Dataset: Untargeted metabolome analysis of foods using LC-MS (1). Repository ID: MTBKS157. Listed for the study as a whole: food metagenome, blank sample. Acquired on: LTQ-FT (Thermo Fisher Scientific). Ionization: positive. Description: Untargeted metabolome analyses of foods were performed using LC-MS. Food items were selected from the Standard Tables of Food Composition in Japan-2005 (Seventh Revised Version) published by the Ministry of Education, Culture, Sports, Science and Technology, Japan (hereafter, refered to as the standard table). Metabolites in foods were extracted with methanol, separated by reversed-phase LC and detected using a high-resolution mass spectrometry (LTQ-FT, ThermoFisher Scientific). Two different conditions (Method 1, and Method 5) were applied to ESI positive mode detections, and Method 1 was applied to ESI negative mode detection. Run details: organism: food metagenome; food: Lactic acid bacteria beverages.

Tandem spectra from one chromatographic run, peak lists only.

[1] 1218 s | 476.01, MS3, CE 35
298.263:16 383.184:13 388.920:14 397.501:22 402.983:14 411.845:14 453.085:16 458.516:21 467.248:100 467.975:17

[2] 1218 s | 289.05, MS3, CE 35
127.371:7 203.277:6 213.035:7 216.837:10 225.872:9 229.092:14 241.303:12 243.005:14 261.174:13 271.140:100

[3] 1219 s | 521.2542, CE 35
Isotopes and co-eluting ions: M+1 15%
216.021:10 234.003:7 303.118:10 303.979:6 321.110:33 398.175:23 416.233:31 485.322:6 486.310:7 503.288:100

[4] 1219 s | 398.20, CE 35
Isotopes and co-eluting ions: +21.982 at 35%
167.132:3 194.073:4 195.127:45 320.256:4 380.272:100 381.279:39

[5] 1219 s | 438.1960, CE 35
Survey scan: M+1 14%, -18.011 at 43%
126.949:4 131.959:13 145.005:37 306.894:100 348.185:6 391.904:7 393.355:2 410.367:3 420.156:4

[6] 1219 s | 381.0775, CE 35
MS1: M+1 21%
201.028:15 219.120:35 248.971:34 289.938:42 291.281:17 306.880:18 345.038:34 362.295:37 363.089:100 372.369:20

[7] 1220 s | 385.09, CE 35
258.882:8 277.001:29 287.116:4 289.177:3 295.015:41 307.151:10 325.040:37 337.024:8 348.978:35 367.022:100

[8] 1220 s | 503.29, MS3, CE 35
216.026:11 285.452:9 286.246:24 303.300:100 398.314:8 416.170:10 450.284:8 468.217:24 485.265:50 486.331:28

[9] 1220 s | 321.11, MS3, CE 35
199.033:7 216.072:100 286.028:4 303.219:69 304.282:7

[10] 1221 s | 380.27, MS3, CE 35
195.220:25 290.163:22 306.290:100 320.256:62 334.434:14 344.326:36 350.474:32 353.270:23 362.338:42 363.352:15

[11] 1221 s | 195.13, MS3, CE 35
69.965:3 97.897:10 125.049:11 167.101:100

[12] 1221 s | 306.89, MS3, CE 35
144.887:100

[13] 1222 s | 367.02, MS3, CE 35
268.997:4 276.905:7 283.236:4 300.602:5 301.203:7 306.855:4 318.904:4 330.994:9 337.025:23 348.980:100

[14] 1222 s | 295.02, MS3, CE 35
192.708:13 265.090:27 276.773:100

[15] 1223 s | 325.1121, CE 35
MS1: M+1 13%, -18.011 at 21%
134.995:5 144.825:7 162.870:15 216.863:5 258.721:24 268.142:12 269.222:21 271.170:22 288.944:100 306.990:33

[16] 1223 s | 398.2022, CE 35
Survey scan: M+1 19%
167.021:2 194.161:4 195.103:36 380.225:100 381.255:35

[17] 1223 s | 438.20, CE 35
144.981:41 307.036:100 342.346:2 391.994:10 411.431:2 420.253:4

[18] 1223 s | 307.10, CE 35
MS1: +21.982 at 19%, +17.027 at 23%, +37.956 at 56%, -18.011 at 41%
144.970:35 163.020:5 181.158:7 235.073:5 242.961:9 261.027:16 265.036:4 270.913:29 279.148:8 289.067:100

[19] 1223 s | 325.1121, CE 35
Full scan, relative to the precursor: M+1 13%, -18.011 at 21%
211.980:5 213.086:4 229.980:4 259.963:7 268.190:26 269.263:100 270.275:15 272.061:9 290.079:46 308.225:29

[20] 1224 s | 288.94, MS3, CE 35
144.893:20 162.857:12 193.029:21 201.115:13 222.973:15 229.237:13 243.066:17 253.148:100 259.093:12 271.027:82

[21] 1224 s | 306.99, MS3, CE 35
198.978:14 228.684:13 230.415:10 242.926:13 249.176:20 263.208:21 271.263:27 272.189:14 279.058:21 289.096:100

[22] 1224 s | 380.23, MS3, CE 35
195.099:61 290.221:20 306.278:100 320.326:34 332.240:10 344.263:32 350.386:9 353.302:12 362.245:31 363.409:8

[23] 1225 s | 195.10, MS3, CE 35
70.068:2 97.905:12 125.020:19 167.130:100

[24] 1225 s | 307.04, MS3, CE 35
116.533:8 126.831:29 144.980:100

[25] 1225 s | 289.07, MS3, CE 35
173.099:36 186.852:24 203.024:22 211.174:48 225.170:24 228.997:35 243.109:53 246.951:45 261.053:63 271.061:100

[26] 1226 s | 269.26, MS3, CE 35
120.189:19 213.207:100

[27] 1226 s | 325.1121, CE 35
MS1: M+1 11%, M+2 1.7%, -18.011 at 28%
144.976:8 162.833:14 229.073:6 258.957:13 268.155:100 269.235:29 271.051:23 288.254:13 289.006:82 307.106:24

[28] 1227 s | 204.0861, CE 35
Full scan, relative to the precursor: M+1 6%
95.893:11 113.993:54 125.911:33 137.986:19 143.906:56 144.978:13 155.951:19 167.880:100 186.050:50 187.068:10

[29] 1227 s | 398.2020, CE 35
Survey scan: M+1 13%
167.162:3 195.197:23 320.319:2 380.278:100 381.276:20

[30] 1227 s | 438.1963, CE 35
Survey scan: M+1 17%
126.974:6 144.907:26 306.870:100 376.832:4 392.024:3 420.219:4 423.347:4

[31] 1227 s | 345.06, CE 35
169.072:7 254.162:19 271.337:10 272.919:15 303.309:13 306.209:10 309.272:21 325.949:25 327.170:100 335.803:11

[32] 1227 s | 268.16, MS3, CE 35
212.178:100 213.162:10

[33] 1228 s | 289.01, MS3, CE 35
174.388:11 195.173:12 202.895:40 211.045:12 228.978:15 241.039:25 243.152:8 247.192:10 253.015:43 271.014:100

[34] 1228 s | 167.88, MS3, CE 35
98.077:7 107.962:10 108.984:11 109.985:86 111.917:2 125.995:100 127.009:46 138.008:23 140.030:13 149.952:39

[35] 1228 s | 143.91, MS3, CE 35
126.026:100

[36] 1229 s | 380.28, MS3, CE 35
195.065:68 290.163:19 306.227:100 320.263:33 332.263:8 344.194:39 350.336:15 353.325:9 362.260:47 363.303:10

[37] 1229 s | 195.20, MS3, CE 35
97.962:16 125.019:21 167.143:100

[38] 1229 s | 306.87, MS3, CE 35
126.878:15 145.018:100 261.153:6

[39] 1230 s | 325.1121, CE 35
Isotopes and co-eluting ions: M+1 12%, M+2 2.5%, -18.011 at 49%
144.931:3 162.983:6 212.177:2 228.931:2 258.960:4 268.167:100 269.152:24 271.097:7 288.877:31 307.031:12

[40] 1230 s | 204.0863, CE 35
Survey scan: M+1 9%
95.948:13 113.899:57 125.962:41 137.930:21 143.935:58 145.024:14 156.049:20 167.943:100 185.989:50 187.061:10

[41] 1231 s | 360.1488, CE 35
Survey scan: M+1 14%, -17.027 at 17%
162.892:6 180.024:6 288.937:14 306.816:12 324.157:25 324.912:100 341.377:6 342.350:38 342.955:59 350.761:5

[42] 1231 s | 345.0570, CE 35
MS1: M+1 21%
247.091:6 250.941:17 255.010:12 303.024:26 309.000:55 326.287:14 327.083:100 328.158:18 332.995:22 335.812:48

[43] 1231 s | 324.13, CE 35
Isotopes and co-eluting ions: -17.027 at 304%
212.152:3 268.235:100 288.343:2 306.169:4

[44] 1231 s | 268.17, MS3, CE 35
212.115:100 252.213:6

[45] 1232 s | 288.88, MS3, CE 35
111.043:24 144.812:41 151.072:16 173.046:13 186.988:30 212.993:15 215.269:13 228.965:24 253.118:16 271.189:100

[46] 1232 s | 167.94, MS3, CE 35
56.589:3 107.913:3 110.012:59 122.041:7 125.974:100 126.898:8 137.921:19 139.839:2 149.988:64

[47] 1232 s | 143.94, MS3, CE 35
125.982:100

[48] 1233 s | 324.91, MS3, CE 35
145.140:75 209.589:21 271.238:44 288.229:39 289.038:73 306.457:100

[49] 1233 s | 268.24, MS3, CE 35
212.060:100 252.177:6

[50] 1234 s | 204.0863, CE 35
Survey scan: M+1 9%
95.924:13 113.990:56 125.926:41 126.973:8 137.978:27 143.951:52 144.935:12 155.955:23 168.003:100 186.041:51

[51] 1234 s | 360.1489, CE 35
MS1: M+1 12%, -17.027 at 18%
163.008:4 179.914:3 259.102:3 269.879:3 288.989:5 306.777:9 323.842:2 324.854:100 342.062:17 342.877:55

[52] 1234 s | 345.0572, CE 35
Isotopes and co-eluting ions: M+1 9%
200.902:10 245.786:9 254.078:16 255.110:13 299.314:14 309.339:12 317.226:29 322.691:11 326.189:70 327.076:100

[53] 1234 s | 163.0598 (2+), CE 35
84.925:7 96.833:5 102.841:10 114.910:13 117.000:70 126.863:17 134.770:32 144.831:100

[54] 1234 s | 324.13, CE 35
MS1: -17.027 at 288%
212.210:2 268.157:100 314.854:2

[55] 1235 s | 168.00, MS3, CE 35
68.105:2 110.008:100 121.954:15 123.787:2 125.993:83 126.905:14 137.965:31 139.901:4 149.912:84 160.782:6

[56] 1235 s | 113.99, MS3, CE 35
95.935:100

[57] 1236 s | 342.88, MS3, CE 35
198.263:100 305.891:34 314.015:100

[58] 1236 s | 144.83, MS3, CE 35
70.906:23 84.874:100 100.946:28 108.811:21 127.095:96

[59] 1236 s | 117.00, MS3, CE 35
68.866:32 70.840:17 72.743:4 98.894:100

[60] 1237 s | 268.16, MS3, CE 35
212.116:100 252.165:7
